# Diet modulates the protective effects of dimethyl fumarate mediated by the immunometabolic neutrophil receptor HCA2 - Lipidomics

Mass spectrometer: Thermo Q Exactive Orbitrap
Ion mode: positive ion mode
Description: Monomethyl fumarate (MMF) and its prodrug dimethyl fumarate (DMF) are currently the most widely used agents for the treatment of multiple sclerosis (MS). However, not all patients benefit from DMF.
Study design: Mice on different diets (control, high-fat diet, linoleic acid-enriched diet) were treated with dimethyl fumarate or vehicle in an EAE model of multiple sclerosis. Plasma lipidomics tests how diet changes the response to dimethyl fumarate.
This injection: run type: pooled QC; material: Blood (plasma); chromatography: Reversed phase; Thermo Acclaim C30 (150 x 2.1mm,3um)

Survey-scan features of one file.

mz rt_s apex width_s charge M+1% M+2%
776.580 348 8.0e5 12 1 42 -
651.403 348 4.5e5 6 - - -
844.306 348 4.5e5 47 2 59 -
1128.735 348 4.1e5 11 1 103 -
796.548 348 3.2e5 17 1 45 -
892.836 348 3.1e5 27 - - -
546.353 348 3.1e5 12 - - -
596.510 348 3.0e5 10 - - -
780.554 348 2.6e5 14 - - -
750.508 348 2.5e5 12 - - -
888.584 348 2.5e5 25 1 33 -
613.384 348 2.2e5 8 - - -
823.569 348 2.1e5 9 - - -
908.443 348 1.9e5 7 - - -
1124.725 348 1.8e5 22 1 100 -
840.574 348 1.8e5 11 - - -
688.431 348 1.7e5 8 - - -
838.560 348 1.7e5 18 - - -
881.324 348 1.6e5 37 2 134 -
848.553 348 1.6e5 30 - - -
818.589 348 1.6e5 28 - - -
606.449 351 3.7e6 11 1 37 5
673.528 351 2.9e6 11 1 42 10
338.341 351 2.9e6 9 1 24 -
695.510 351 2.9e6 9 1 42 -
675.676 351 2.2e6 9 1 50 -
628.431 351 2.0e6 9 1 36 -
360.323 351 8.4e5 11 - - -
740.445 351 4.0e5 11 1 43 -
820.547 351 3.8e5 14 1 47 68
772.549 351 3.6e5 25 1 43 -
942.954 351 3.0e5 36 - - -
892.583 351 2.1e5 54 - - -
794.534 351 1.9e5 13 - - -
913.268 351 1.7e5 30 3 150 -
1344.763 353 4.7e5 9 1 74 -
855.313 353 3.9e5 45 1 46 -
552.483 353 3.6e5 9 - - -
833.802 353 2.7e5 29 2 90 -
493.349 353 2.7e5 9 - - -
816.575 353 2.6e5 33 - - -
866.319 353 2.5e5 53 1 72 -
888.332 353 2.3e5 48 2 57 -
877.326 353 2.2e5 50 1 63 -
856.068 353 2.2e5 22 2 81 -
1367.748 353 1.9e5 9 - - -
419.315 353 1.9e5 21 - - -
1140.744 353 1.7e5 32 - - -
602.415 355 1.6e6 14 1 33 -
698.473 355 4.9e5 12 - - -
990.668 355 4.3e5 8 1 61 -
665.496 355 3.8e5 20 - - -
822.795 355 2.9e5 29 - - -
866.570 355 2.8e5 48 2 86 -
877.576 355 2.2e5 55 2 75 -
845.061 355 2.1e5 23 2 98 -
834.054 355 2.0e5 31 2 82 -
898.928 355 1.8e5 34 - - -
580.433 358 6.6e6 13 1 32 7
995.621 358 2.6e5 8 - - -
676.491 359 1.5e6 16 1 39 9
833.300 359 3.8e5 48 - - -
855.565 359 3.3e5 50 - - -
789.022 359 2.3e5 55 1 72 -
855.816 359 2.3e5 48 - - -
726.507 361 1.2e6 13 1 44 11
1031.679 361 6.0e5 31 - - -
811.538 361 4.3e5 32 2 55 -
811.287 361 4.3e5 29 2 74 -
822.293 361 4.2e5 45 1 51 -
1046.688 361 4.0e5 29 1 58 -
800.280 361 4.0e5 39 2 75 -
789.525 361 3.9e5 37 - - -
789.274 361 3.8e5 34 2 67 -
833.551 361 3.7e5 47 1 44 -
778.517 361 3.3e5 26 2 54 -
508.457 361 2.9e5 8 - - -
1046.019 361 2.9e5 27 1 97 -
811.035 361 2.7e5 56 - - -
823.048 361 2.6e5 25 - - -
833.048 361 2.2e5 56 - - -
801.035 361 2.2e5 29 2 88 -
1060.694 361 2.1e5 35 3 142 -
767.010 361 1.9e5 31 - - -
748.489 361 1.7e5 13 1 70 -
1155.084 361 1.7e5 42 - - -
1090.380 361 1.6e5 28 1 56 -
822.565 362 3.9e5 35 1 61 -
800.029 362 2.5e5 49 2 156 -
1062.372 362 1.8e5 22 - - -
666.497 362 1.7e5 18 - - -
1032.013 365 5.6e5 30 1 50 -
1231.763 365 5.2e5 9 1 75 32
1046.354 365 4.6e5 30 1 49 -
1226.809 365 4.3e5 9 1 73 39
767.261 365 3.4e5 31 1 36 -
1031.344 365 3.4e5 35 1 103 -
778.267 365 3.3e5 33 2 64 -
1247.739 365 3.3e5 9 1 80 38
767.512 365 3.1e5 41 - - -
